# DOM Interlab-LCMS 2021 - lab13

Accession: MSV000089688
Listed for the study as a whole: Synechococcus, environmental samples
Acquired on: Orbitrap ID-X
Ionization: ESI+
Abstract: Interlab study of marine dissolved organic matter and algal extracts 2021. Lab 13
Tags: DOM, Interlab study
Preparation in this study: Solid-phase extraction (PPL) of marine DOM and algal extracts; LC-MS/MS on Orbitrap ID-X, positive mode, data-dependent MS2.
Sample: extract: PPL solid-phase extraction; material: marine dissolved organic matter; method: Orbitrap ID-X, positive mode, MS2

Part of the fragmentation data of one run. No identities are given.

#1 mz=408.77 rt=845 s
Ion m/z,rel. int. [%]
71.16,19
83.17,2
85.19,11
89.15,97
90.15,3
107.18,5
130.22,10
133.22,48
134.22,2
151.25,8
173.54,4
177.29,12
195.32,100
196.32,7
285.56,3
391.73,91
392.73,19

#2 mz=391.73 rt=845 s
Ion m/z,rel. int. [%]
71.16,34
73.14,7
83.17,5
85.19,20
87.13,8
89.15,100
107.18,8
130.22,5
133.22,45
149.17,8
151.25,11
173.54,5
173.55,15
177.29,8
195.32,57
196.32,6
227.43,6
239.83,3
257.08,3
297.05,2
359.65,3
391.73,18

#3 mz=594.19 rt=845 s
Ion m/z,rel. int. [%]
309.63,33
310.62,100
311.62,21
327.66,28
328.67,7
594.19,30

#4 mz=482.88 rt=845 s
Ion m/z,rel. int. [%]
89.15,58
90.15,3
130.21,5
133.22,47
134.22,3
173.54,6
177.29,15
195.32,4
239.39,3
283.46,100
284.46,14
465.84,6
466.84,3
482.88,6

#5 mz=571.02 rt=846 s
Ion m/z,rel. int. [%]
85.19,3
87.13,4
89.15,100
90.15,4
130.22,4
133.22,85
134.22,5
146.85,2
173.54,7
173.55,3
177.29,29
221.36,7
283.46,7
327.53,8
371.60,88
372.60,20
396.60,3
517.86,2
553.98,5
554.98,4
571.02,27

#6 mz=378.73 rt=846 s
Ion m/z,rel. int. [%]
69.14,17
71.16,18
73.10,17
81.15,14
83.17,19
89.15,26
95.18,17
97.20,19
133.22,12
135.25,13
144.89,4
151.25,25
173.55,34
251.04,4
262.45,16
303.61,15
321.63,19
338.68,100
346.59,28
347.66,8
361.67,4
378.65,22

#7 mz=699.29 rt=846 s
Ion m/z,rel. int. [%]
81.15,6
85.19,6
95.14,7
105.11,23
109.17,12
119.20,6
123.20,11
132.18,6
137.23,6
165.24,6
173.54,62
195.17,6
213.05,5
243.48,6
278.13,6
290.91,7
335.57,100
336.58,29
353.60,74
354.61,23
429.73,12
699.36,27

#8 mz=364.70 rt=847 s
Ion m/z,rel. int. [%]
69.14,3
71.16,26
83.17,3
85.19,16
89.15,100
90.15,3
97.20,3
107.18,5
130.22,12
133.22,28
151.25,76
152.25,4
285.56,2
347.66,31
348.66,9

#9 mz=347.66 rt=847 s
Ion m/z,rel. int. [%]
71.16,28
83.17,2
85.19,16
89.15,100
90.15,2
107.18,4
130.22,5
133.22,22
151.25,49
152.25,3
173.54,4
347.64,2
347.66,2

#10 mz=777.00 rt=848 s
Ion m/z,rel. int. [%]
114.19,30
167.22,24
223.28,42
225.27,22
285.29,47
299.36,88
300.36,43
301.36,24
355.42,100
356.42,82
357.42,42
359.38,62
360.39,31
361.38,18
371.47,76
372.47,44
373.47,26
429.51,31
430.52,28
431.51,22
445.56,18
446.56,19

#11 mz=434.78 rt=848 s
Ion m/z,rel. int. [%]
71.16,8
82.76,7
89.15,26
103.56,7
111.15,22
115.19,12
129.18,17
133.22,8
143.21,22
155.22,16
159.05,5
161.24,16
173.54,27
187.28,100
188.29,8
217.32,21
239.39,14
417.73,10
434.76,9

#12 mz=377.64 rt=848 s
Ion m/z,rel. int. [%]
70.03,3
89.15,25
93.04,3
133.01,2
133.22,12
135.25,26
153.28,15
163.24,16
173.54,28
191.30,31
195.32,22
231.39,40
259.45,19
261.44,61
262.45,11
292.36,2
317.56,15
345.58,100
346.59,21
377.64,37
377.68,3

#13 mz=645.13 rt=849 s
Ion m/z,rel. int. [%]
85.19,10
87.13,10
87.82,7
88.93,6
89.15,100
95.18,11
99.08,24
110.34,8
110.65,6
117.39,7
133.22,92
173.54,46
173.55,11
177.29,34
221.36,8
278.75,6
336.73,6
362.20,6
459.74,71
460.74,15
628.09,11
645.13,41

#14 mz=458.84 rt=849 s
Ion m/z,rel. int. [%]
81.15,29
83.17,21
95.18,43
97.20,17
109.21,33
121.22,15
123.24,19
137.27,17
173.54,39
215.38,51
229.41,20
308.60,23
349.66,21
359.65,41
363.69,36
377.68,32
391.71,46
395.71,15
409.74,100
410.74,20
441.80,21
458.81,17

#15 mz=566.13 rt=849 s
Ion m/z,rel. int. [%]
86.24,7
108.63,7
115.12,6
142.72,7
171.58,7
173.54,58
272.70,7
281.57,27
282.56,73
282.58,22
283.56,95
299.60,29
300.61,21
309.63,22
310.62,71
310.64,29
311.62,100
312.63,10
327.66,18
328.67,37
357.87,8
477.35,7

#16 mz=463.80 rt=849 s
Ion m/z,rel. int. [%]
81.15,3
85.52,3
85.89,3
100.52,3
109.21,3
146.84,3
146.85,3
173.54,4
193.63,4
239.38,3
271.46,28
272.46,40
273.47,6
301.50,3
302.50,8
327.58,8
328.58,23
403.23,3
414.74,4
463.76,6
463.80,100
463.83,4

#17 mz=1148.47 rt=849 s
Ion m/z,rel. int. [%]
167.22,11
173.54,23
173.55,48
225.27,15
239.33,12
285.29,37
286.29,11
299.36,68
300.36,14
301.36,12
355.42,100
356.42,33
357.42,29
359.38,52
360.39,14
361.38,14
371.47,34
372.47,17
373.47,10
429.51,30
430.52,16
431.51,18

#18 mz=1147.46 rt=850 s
Ion m/z,rel. int. [%]
149.19,12
167.22,8
173.53,13
173.55,36
223.28,8
225.27,16
239.33,9
281.33,14
285.29,45
286.29,13
299.36,46
300.36,12
341.36,15
355.42,100
356.42,38
359.38,55
360.39,27
371.47,27
372.47,17
429.51,35
430.51,25
445.56,15

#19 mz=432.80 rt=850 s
Ion m/z,rel. int. [%]
65.72,7
71.16,8
75.43,6
87.13,10
89.15,7
95.18,43
97.20,7
109.21,9
124.80,6
140.14,5
155.26,8
170.52,8
173.54,34
181.35,7
183.32,14
185.30,100
186.31,10
343.91,6
391.72,12

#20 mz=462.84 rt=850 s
Ion m/z,rel. int. [%]
67.57,7
69.14,6
76.70,6
94.93,5
150.28,7
173.54,22
187.03,5
211.89,6
228.18,6
254.80,7
255.48,8
257.43,9
258.43,9
267.02,6
271.46,74
272.46,100
273.47,10
301.50,13
302.50,27
327.58,6
328.58,22
348.55,6

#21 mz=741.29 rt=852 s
Ion m/z,rel. int. [%]
89.15,10
89.79,5
99.90,6
114.78,5
118.90,5
123.55,6
131.03,6
133.22,9
173.54,52
219.54,5
284.00,5
284.67,5
309.59,100
310.59,21
348.21,6
365.49,6
438.48,6
467.84,5
642.93,5
668.64,5
704.14,7
724.25,8

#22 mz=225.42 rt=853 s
Ion m/z,rel. int. [%]
63.10,4
76.02,5
83.17,5
99.06,17
100.07,16
100.21,13
114.08,14
117.09,36
118.10,100
140.13,28
141.14,47
143.10,4
144.10,30
146.83,5
146.85,5
146.86,5
159.86,5
162.13,52
173.54,7
185.17,28
225.35,5
225.42,34

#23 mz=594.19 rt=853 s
Ion m/z,rel. int. [%]
173.54,3
309.63,31
310.62,100
311.62,22
327.66,28
328.67,7
594.19,30

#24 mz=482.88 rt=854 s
Ion m/z,rel. int. [%]
89.15,76
90.15,3
130.22,3
133.22,58
134.22,3
173.54,5
177.29,17
178.29,2
195.32,4
239.39,5
283.46,100
284.46,16
465.84,7
466.84,3
482.88,5

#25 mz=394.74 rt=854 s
Ion m/z,rel. int. [%]
71.16,3
89.15,46
107.18,3
130.22,4
133.22,28
134.22,2
151.25,6
173.54,6
173.55,4
177.29,4
183.36,2
195.32,100
196.32,7
377.70,5

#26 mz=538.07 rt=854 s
Ion m/z,rel. int. [%]
97.20,3
101.45,3
109.21,4
141.98,3
163.24,5
173.19,3
173.54,20
259.71,3
263.89,3
274.25,3
281.46,3
281.57,30
282.56,76
282.58,38
283.56,100
284.57,8
299.60,30
300.61,34
301.61,6
350.66,3
382.01,3
503.87,3

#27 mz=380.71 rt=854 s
Ion m/z,rel. int. [%]
71.16,5
85.19,4
87.49,3
89.15,67
97.20,4
99.42,3
107.18,5
133.22,40
146.85,4
146.85,4
151.25,11
173.54,3
173.54,6
177.29,10
179.68,3
195.32,100
196.32,9
264.47,4
363.67,12

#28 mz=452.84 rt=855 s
Ion m/z,rel. int. [%]
89.15,48
130.22,3
133.22,37
151.25,3
173.55,6
177.29,7
195.32,5
239.39,100
240.39,9
435.80,6
436.80,2

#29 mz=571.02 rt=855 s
Ion m/z,rel. int. [%]
87.13,5
89.15,93
90.15,4
95.18,3
131.20,4
133.22,86
134.22,4
173.54,5
173.55,3
173.55,3
177.29,29
221.36,6
283.46,6
327.53,4
371.60,100
372.60,26
373.25,2
521.62,2
553.98,6
554.98,4
571.02,28

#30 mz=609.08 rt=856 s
Ion m/z,rel. int. [%]
87.58,2
89.15,7
90.52,2
92.87,2
96.73,2
102.08,3
107.19,2
121.22,3
126.95,2
133.22,4
173.54,17
280.54,3
309.59,100
309.61,3
310.59,19
310.62,4
564.11,8
565.95,2
592.03,8
593.04,4
608.89,3
609.08,6

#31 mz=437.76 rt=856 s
Ion m/z,rel. int. [%]
71.16,2
89.15,58
95.18,2
130.22,5
133.22,49
151.25,5
173.54,10
173.55,3
177.29,8
195.32,5
239.39,100
421.77,7
437.76,68

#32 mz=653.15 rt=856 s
Ion m/z,rel. int. [%]
80.32,4
88.88,4
89.15,9
90.11,4
118.66,4
120.49,4
129.55,4
154.42,5
173.53,8
173.54,27
201.31,4
233.07,6
282.56,7
309.59,100
310.59,15
636.10,9
651.29,5

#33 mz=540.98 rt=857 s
Ion m/z,rel. int. [%]
87.13,3
89.15,66
90.15,4
95.18,3
121.22,2
130.22,9
133.22,67
134.22,3
173.54,22
173.55,15
177.29,17
197.38,3
239.39,3
283.46,4
327.53,100
328.53,18
499.84,2
523.94,5
524.94,3
540.98,13
541.09,2

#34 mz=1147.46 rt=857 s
Ion m/z,rel. int. [%]
173.54,43
223.28,9
225.27,17
281.33,14
285.29,44
299.36,41
300.36,12
341.36,9
355.42,100
356.42,37
357.42,30
359.38,53
360.39,22
361.38,17
371.47,49
372.47,19
373.47,12
429.51,35
430.52,16
431.51,23
445.56,17
446.56,12

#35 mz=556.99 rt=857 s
Ion m/z,rel. int. [%]
87.13,5
89.15,100
90.15,6
95.18,5
123.24,7
127.20,4
130.22,4
133.22,86
134.22,6
146.85,4
173.54,7
177.29,20
221.36,5
227.43,4
327.52,6
356.18,4
371.60,79
372.60,17
457.82,4
539.95,10
556.92,5
556.99,23

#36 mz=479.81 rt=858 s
Ion m/z,rel. int. [%]
87.13,5
89.15,9
95.05,4
107.19,4
109.21,4
111.92,4
134.84,4
136.30,4
149.17,4
160.63,5
173.54,36
177.29,5
239.39,7
283.46,4
290.74,4
294.14,4
340.40,4
341.25,4
374.42,4
447.79,6
479.81,100
479.85,21

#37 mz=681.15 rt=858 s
Ion m/z,rel. int. [%]
95.18,5
107.02,4
129.59,5
148.51,4
151.77,4
173.54,27
173.55,11
182.64,5
186.59,4
297.57,5
298.92,4
383.52,5
439.64,28
440.64,6
495.76,85
496.76,28
551.88,62
552.88,27
607.99,51
609.00,28
664.11,100
665.12,59

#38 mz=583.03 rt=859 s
Ion m/z,rel. int. [%]
77.64,3
81.15,4
89.15,5
95.18,3
109.21,5
115.46,4
128.74,4
173.54,16
173.55,7
207.23,4
276.65,4
281.57,7
282.56,15
283.54,100
284.55,21
538.07,15
538.53,4
545.57,4
565.99,11
567.00,5
582.97,4
583.04,8

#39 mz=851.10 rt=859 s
Ion m/z,rel. int. [%]
114.19,20
146.70,9
173.54,100
173.55,28
190.59,9
223.28,18
252.31,10
285.29,27
299.36,65
300.36,13
355.42,92
356.42,43
359.38,54
360.39,15
371.47,30
372.47,21
429.51,23
430.52,16
445.56,12
466.61,12
487.67,10
493.35,12

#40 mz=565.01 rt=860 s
Ion m/z,rel. int. [%]
161.06,2
173.54,18
201.31,3
281.57,23
282.56,100
299.60,29
309.59,26
309.63,32
310.59,3
310.62,91
327.66,27
496.33,2
505.88,2
548.10,3
564.95,8

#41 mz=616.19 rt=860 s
Ion m/z,rel. int. [%]
78.35,1
84.54,1
87.13,2
89.15,13
90.15,2
133.22,11
134.22,2
173.54,5
173.55,3
177.29,2
260.18,2
282.18,1
311.60,2
415.66,5
416.67,6
427.90,1
513.98,1
616.04,2
616.10,5
616.19,100

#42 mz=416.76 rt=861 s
Ion m/z,rel. int. [%]
107.16,11
133.20,12
147.23,15
163.27,6
173.54,5
173.55,4
198.38,3
210.39,100
211.40,9
219.39,13
269.46,5
287.49,73
288.49,12
304.53,77
305.53,11
360.65,35
361.65,7
416.77,13

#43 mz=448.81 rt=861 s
Ion m/z,rel. int. [%]
69.14,5
89.15,5
111.19,8
125.18,8
143.21,8
157.24,3
169.25,8
171.27,3
173.54,13
175.27,4
187.28,3
201.31,100
202.32,10
231.35,29
232.36,2
257.50,2
431.77,7

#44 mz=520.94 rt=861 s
Ion m/z,rel. int. [%]
81.15,4
97.66,4
109.21,4
146.84,3
146.85,6
146.86,3
163.31,6
164.95,3
172.29,3
173.54,3
173.55,6
181.34,4
259.45,3
271.46,9
285.49,100
286.49,21
309.59,19
310.59,6
341.61,4
359.60,19
414.21,3
520.89,11

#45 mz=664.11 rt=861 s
Ion m/z,rel. int. [%]
82.29,2
85.71,2
117.21,2
130.66,2
133.22,2
165.27,2
173.33,3
173.55,16
320.06,2
327.40,3
376.48,2
383.52,17
384.52,3
439.64,40
440.64,12
495.76,100
496.76,33
551.88,56
552.88,22
607.99,44
609.00,24
664.11,36

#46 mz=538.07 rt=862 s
Ion m/z,rel. int. [%]
89.15,3
95.18,5
142.16,3
163.24,21
173.54,10
224.40,3
233.83,3
281.57,27
282.56,89
282.58,25
283.54,36
283.56,100
284.55,7
284.57,10
299.60,21
300.61,32
341.61,15
342.61,6
358.85,2

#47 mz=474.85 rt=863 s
Ion m/z,rel. int. [%]
95.18,14
121.22,19
135.25,30
139.25,18
149.28,16
153.28,26
173.54,26
177.34,16
189.30,14
203.33,20
217.36,39
231.39,100
245.42,58
259.45,42
273.48,57
287.51,39
365.67,10
393.69,7
407.76,15
443.78,44
444.78,11
457.81,16

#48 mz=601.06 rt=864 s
Ion m/z,rel. int. [%]
87.13,5
89.15,100
90.15,6
101.16,9
133.22,67
134.22,6
135.18,6
173.54,13
173.55,8
177.29,27
221.36,5
283.46,7
327.53,7
330.58,5
371.60,6
415.67,70
416.67,22
524.29,6
560.07,5
561.08,6
584.02,7
601.06,31

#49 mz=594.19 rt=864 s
Ion m/z,rel. int. [%]
173.54,2
309.63,33
310.62,100
311.62,21
327.66,32
328.67,8
594.19,30

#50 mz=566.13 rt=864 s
Ion m/z,rel. int. [%]
173.54,7
281.57,40
282.56,96
283.56,19
299.60,41
300.61,9
309.63,39
310.62,100
311.62,23
327.66,38
328.67,10
548.10,2
566.08,2
566.13,79

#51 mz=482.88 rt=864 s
Ion m/z,rel. int. [%]
89.15,58
90.15,2
130.22,5
133.22,44
134.22,2
173.54,5
177.29,14
195.32,3
239.39,3
283.46,100
284.46,15
465.84,4
466.85,3
482.88,6

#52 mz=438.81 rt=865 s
Ion m/z,rel. int. [%]
89.15,52
130.22,2
133.22,43
151.25,4
173.55,2
177.29,7
195.32,3
239.39,100
240.39,8
421.77,5

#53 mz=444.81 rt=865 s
Ion m/z,rel. int. [%]
85.18,5
87.53,6
92.79,5
95.18,9
98.93,6
107.41,7
109.21,22
114.50,7
123.33,6
155.26,7
168.87,6
173.54,40
199.33,100
200.33,11
213.36,9
227.42,6
255.48,9
258.03,6
305.83,6
406.73,12

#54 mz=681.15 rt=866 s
Ion m/z,rel. int. [%]
173.54,12
383.52,7
439.64,32
440.64,7
495.76,100
496.76,35
551.88,68
552.88,26
607.99,60
609.00,28
664.11,80
665.12,46

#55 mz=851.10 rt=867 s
Ion m/z,rel. int. [%]
91.15,10
114.19,6
149.19,9
173.54,17
223.28,17
225.27,13
281.33,11
285.29,35
286.29,13
299.36,42
300.36,11
341.36,9
355.42,100
356.42,40
359.38,39
360.39,13
371.47,34
372.47,18
429.51,21
430.52,13
445.56,17
446.56,11

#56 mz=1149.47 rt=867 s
Ion m/z,rel. int. [%]
167.22,18
173.54,63
225.27,29
239.33,17
285.29,55
286.29,22
287.29,19
299.36,70
300.36,29
301.36,19
355.42,100
356.42,71
357.42,48
359.38,59
360.39,38
361.38,30
371.47,34
372.47,36
373.47,19
429.51,40
430.52,27
431.51,28

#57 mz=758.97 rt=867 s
Ion m/z,rel. int. [%]
149.19,17
167.22,17
173.54,58
173.55,13
221.30,22
225.27,20
239.33,25
281.33,26
282.33,14
299.36,100
300.36,42
301.36,21
345.32,13
355.42,21
359.38,31
360.38,17
416.45,15
430.52,24
503.60,18
504.61,31
505.61,18
547.87,19

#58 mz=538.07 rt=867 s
Ion m/z,rel. int. [%]
173.54,10
281.57,31
282.56,100
283.56,21
299.60,29
300.61,6
538.07,32

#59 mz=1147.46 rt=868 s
Ion m/z,rel. int. [%]
149.19,10
173.54,25
221.30,9
223.28,9
225.27,25
269.24,11
281.33,20
285.29,63
286.29,16
299.36,46
300.36,18
341.36,12
355.42,100
356.42,48
359.38,61
360.39,21
371.47,49
372.47,22
429.51,46
430.52,24
445.56,18
446.56,13

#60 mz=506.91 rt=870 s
Ion m/z,rel. int. [%]
83.89,4
99.89,4
104.34,4
173.54,27
185.30,4
215.34,100
216.35,17
288.29,4
289.45,20
291.49,6
439.02,4
506.78,5
506.89,5

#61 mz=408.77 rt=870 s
Ion m/z,rel. int. [%]
71.16,3
89.15,41
107.18,3
109.21,3
130.22,3
133.22,26
151.25,6
173.54,7
173.55,5
177.29,5
195.32,100
196.32,6
197.39,3
376.67,3
391.73,7

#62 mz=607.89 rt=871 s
Ion m/z,rel. int. [%]
173.54,42
173.55,18
268.82,3
282.42,3
309.58,3
311.44,3
327.40,6
338.86,3
369.32,3
397.55,9
423.96,3
439.64,4
467.70,12
468.70,4
495.76,5
537.85,25
538.85,10
547.81,25
548.82,8
607.84,3
607.89,100
607.99,8

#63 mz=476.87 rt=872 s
Ion m/z,rel. int. [%]
73.89,2
81.15,3
82.90,2
89.15,6
141.23,5
163.31,7
173.55,17
181.34,3
204.15,3
256.87,2
259.45,7
271.46,16
285.49,100
286.49,16
301.50,4
315.53,27
316.53,3
341.61,30
342.61,4
347.59,4
476.73,3
